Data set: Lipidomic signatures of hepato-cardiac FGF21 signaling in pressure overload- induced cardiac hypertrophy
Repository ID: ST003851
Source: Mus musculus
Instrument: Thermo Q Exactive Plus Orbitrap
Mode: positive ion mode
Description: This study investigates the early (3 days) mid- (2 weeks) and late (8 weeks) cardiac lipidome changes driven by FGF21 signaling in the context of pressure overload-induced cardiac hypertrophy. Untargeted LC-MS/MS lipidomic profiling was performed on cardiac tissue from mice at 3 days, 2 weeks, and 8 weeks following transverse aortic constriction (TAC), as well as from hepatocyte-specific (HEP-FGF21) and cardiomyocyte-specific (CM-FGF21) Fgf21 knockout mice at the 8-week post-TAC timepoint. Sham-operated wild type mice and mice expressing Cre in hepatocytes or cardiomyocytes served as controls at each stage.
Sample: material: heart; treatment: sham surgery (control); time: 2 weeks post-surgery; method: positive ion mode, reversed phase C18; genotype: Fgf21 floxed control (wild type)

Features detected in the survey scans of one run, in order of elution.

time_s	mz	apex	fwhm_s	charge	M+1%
1092	1223.1628	1.7e5	4	1	82
1092	1251.1930	1.3e5	3	1	73
1092	235.1691	7.3e4	117	-	-
1094	1207.1311	1.1e5	3	1	95
1096	378.2121	8.8e4	120	-	-
1096	209.1172	7.6e4	112	-	-
1097	422.2693	7.4e4	66	-	-
1098	183.1015	1.4e5	147	-	-
1098	237.1484	8.7e4	130	-	-
1098	187.1053	7.7e4	72	-	-
1100	1183.1318	2.4e5	4	1	94
1100	1225.1788	8.3e4	3	-	-
1101	766.5811	2.3e5	168	-	-
1101	1209.1471	1.8e5	4	1	90
1101	1157.1158	1.4e5	3	-	-
1104	600.4687	8.6e4	120	-	-
1104	466.4103	7.6e4	108	-	-
1104	610.5409	7.4e4	96	-	-
1105	168.1018	1.6e5	154	-	-
1105	446.3477	8.1e4	113	-	-
1105	408.2535	7.5e4	96	-	-
1106	526.4316	2.3e5	185	-	-
1106	366.2481	1.5e5	169	-	-
1106	612.5567	9.0e4	131	-	-
1107	486.3432	1.3e5	137	-	-
1107	346.2584	1.0e5	138	-	-
1108	1211.1624	1.3e5	4	1	85
1110	530.3691	9.8e4	127	-	-
1110	576.3745	9.2e4	124	-	-
1110	792.5699	8.9e4	117	-	-
1110	219.1379	8.7e4	108	-	-
1110	418.2435	7.8e4	115	-	-
1110	1237.1785	7.2e4	3	1	85
1111	478.3892	3.1e5	141	-	-
1111	704.5157	2.0e5	207	-	-
1111	392.2276	7.3e4	103	-	-
1111	532.3484	1.2e5	150	-	-
1112	348.2377	1.7e5	151	-	-
1112	502.3370	1.5e5	161	-	-
1112	526.2932	1.4e5	6	-	-
1113	500.3712	2.0e5	168	-	-
1114	376.2689	2.2e5	218	-	-
1114	590.4265	1.6e5	151	-	-
1114	532.3848	9.6e4	132	-	-
1115	226.1800	1.9e5	173	-	-
1115	556.4422	1.2e5	141	-	-
1115	372.3468	7.9e4	123	-	-
1115	578.3901	7.8e4	110	-	-
1116	386.2898	1.3e5	151	-	-
1116	548.3795	1.1e5	136	-	-
1117	764.5747	1.6e6	155	1	53
1117	516.3322	2.5e5	185	-	-
1117	634.4529	1.2e5	137	-	-
1117	617.4667	1.1e5	135	-	-
1118	750.5592	2.3e6	155	-	-
1118	473.3772	3.1e5	111	-	-
1118	512.4160	1.3e5	138	-	-
1118	516.3531	1.2e5	136	-	-
1118	584.4737	9.2e4	124	-	-
1118	564.3745	7.5e4	109	-	-
1119	179.1066	1.4e5	166	-	-
1119	492.3531	1.0e5	148	-	-
1119	374.2169	8.2e4	124	-	-
1119	371.3151	2.0e5	185	-	-
1119	573.4404	1.1e5	138	-	-
1119	334.1847	1.0e5	139	-	-
1119	501.3996	8.7e4	100	-	-
1119	536.3434	7.6e4	98	-	-
1119	350.2533	7.5e4	107	-	-
1120	751.5624	1.2e6	155	1	25
1120	487.3929	7.6e5	123	-	-
1120	529.4400	4.1e5	120	-	-
1120	374.2533	3.1e5	184	1	20
1120	441.3616	9.3e4	120	-	-
1121	386.2535	1.5e5	170	-	-
1121	442.2800	8.1e4	111	-	-
1121	234.1487	7.4e4	116	-	-
1122	458.3409	9.4e4	73	-	-
1122	455.3877	7.7e4	91	-	-
1122	604.4060	7.4e4	105	-	-
1123	492.4047	1.4e5	148	-	-
1123	518.3690	1.2e5	142	-	-
1123	543.4557	1.0e5	113	-	-
1123	548.3430	8.2e4	113	-	-
1123	160.0863	8.1e4	71	-	-
1123	171.1015	7.8e4	116	-	-
1123	308.1854	7.2e4	124	-	-
1124	515.4244	8.9e5	122	1	34
1124	616.4635	3.1e5	142	-	-
1124	488.3960	2.5e5	123	-	-
1124	404.3004	1.6e5	150	-	-
1124	389.2727	7.4e4	122	-	-
1124	263.0813	9.6e4	67	-	-
1125	290.1595	1.3e5	146	-	-
1125	227.1276	1.2e5	153	-	-
1125	267.1588	1.1e5	122	-	-
1125	396.4562	9.9e4	133	-	-
1125	544.3849	7.6e4	111	-	-
1125	422.3838	7.5e4	117	-	-
1126	358.2587	2.0e5	183	-	-
1126	661.4930	9.0e4	123	-	-
1126	177.1274	7.4e4	99	-	-
1126	441.3719	7.3e4	66	-	-
1126	431.3211	7.2e4	39	-	-
1127	501.4085	1.1e6	122	-	-
1127	528.4108	4.1e5	227	-	-
1127	315.2311	1.8e5	110	-	-
1127	530.4433	1.5e5	122	-	-
1127	488.3218	1.5e5	168	-	-
1127	165.0910	1.1e5	130	-	-
1127	517.3357	9.3e4	119	-	-
1127	476.3582	7.8e4	116	-	-
1127	699.5959	7.4e4	63	-	-
1127	705.5188	7.3e4	112	-	-
1128	252.2279	2.6e5	112	-	-
1128	370.2584	1.3e5	152	-	-
1128	459.3615	9.9e4	65	-	-
1128	432.3320	9.4e4	124	-	-
1128	447.3146	7.9e4	106	-	-
1128	236.1644	7.8e4	128	-	-
1128	240.2280	7.3e4	72	-	-
1128	572.4371	3.7e5	185	-	-
1128	546.4003	1.8e5	153	-	-
1128	266.2436	1.3e5	109	-	-
1128	329.2473	1.3e5	122	-	-
1128	153.0909	1.3e5	154	-	-
1128	450.3576	1.2e5	123	-	-
1128	211.1328	1.1e5	141	-	-
1128	432.2381	1.0e5	124	-	-
1128	392.2871	9.6e4	136	-	-
1128	522.3639	8.1e4	115	-	-
1128	197.1172	7.9e4	119	-	-
1129	502.4118	3.4e5	122	-	-
1129	238.2123	2.5e5	122	-	-
1129	400.2691	1.6e5	153	-	-
1129	474.3801	1.3e5	120	-	-
1129	614.4843	1.2e5	150	-	-
1129	380.2640	9.8e4	143	-	-
1129	472.3564	9.1e4	74	-	-
1129	416.2148	9.1e4	125	-	-
1129	167.1066	8.4e4	120	-	-
1129	590.3903	7.4e4	99	-	-
1130	338.3410	4.4e5	140	1	25
1130	647.4588	2.0e5	181	1	42
1130	181.1222	9.0e4	120	-	-
1130	665.4603	8.3e4	110	-	-
1130	372.3106	8.0e4	120	-	-
1130	452.3216	7.8e4	115	-	-
1131	504.3531	1.9e5	152	-	-
1131	428.3006	1.2e5	154	-	-
1131	445.1200	1.0e5	14	-	-
1131	388.2328	9.6e4	132	-	-
1131	244.1905	8.8e4	122	-	-
1131	476.2855	7.5e4	120	-	-
1131	151.1117	7.2e4	50	-	-
1132	241.2217	2.0e5	112	-	-
1132	372.2376	1.0e5	152	-	-
1132	560.3793	1.0e5	136	-	-
1132	155.1066	8.5e4	115	-	-
1132	506.3690	8.2e4	113	-	-
1132	486.3064	7.9e4	106	-	-
1132	371.1010	7.6e4	10	-	-
1133	225.2091	1.3e6	124	1	13
1133	484.3844	3.9e5	187	1	33
1133	486.3556	3.6e5	185	1	25
1133	660.4896	2.6e5	213	-	-
1133	390.2846	2.2e5	232	-	-
1133	540.4475	1.1e5	137	-	-
1133	462.3424	8.8e4	122	-	-
1133	678.4791	8.6e4	124	-	-
1134	211.1935	1.3e6	125	1	12
1134	239.2246	6.2e5	109	-	-
1134	440.3579	4.0e5	239	-	-
1134	490.3374	2.5e5	182	-	-
1134	416.3004	2.4e5	168	-	-
1134	474.3061	1.8e5	153	-	-
1134	479.3926	9.6e4	129	-	-
1134	534.3277	7.9e4	103	-	-
1134	348.2012	7.8e4	109	-	-
1135	356.2430	1.3e5	152	-	-
1135	658.5107	8.6e4	119	-	-
1135	428.3370	8.0e4	119	-	-
1136	286.3100	2.7e5	223	-	-
1136	425.4908	2.2e5	169	-	-
1136	329.1050	9.2e4	20	-	-
1137	258.2788	2.5e5	213	-	-
1137	169.1335	1.1e5	142	-	-
1137	245.1646	9.8e4	123	-	-
1137	182.1903	9.8e4	148	-	-
1137	195.1855	9.4e4	141	-	-
1137	298.2221	9.0e4	14	-	-
1138	346.3100	1.1e6	5	1	23
1138	486.5032	8.2e5	9	1	34
1138	473.2645	6.2e5	4	1	23
1138	458.4718	5.9e5	8	1	31
1138	374.3412	4.6e5	5	1	28
1138	348.3256	3.9e5	5	-	-
1138	326.3783	2.4e5	6	-	-
1138	298.3465	2.3e5	8	-	-
1138	369.4280	2.2e5	187	-	-
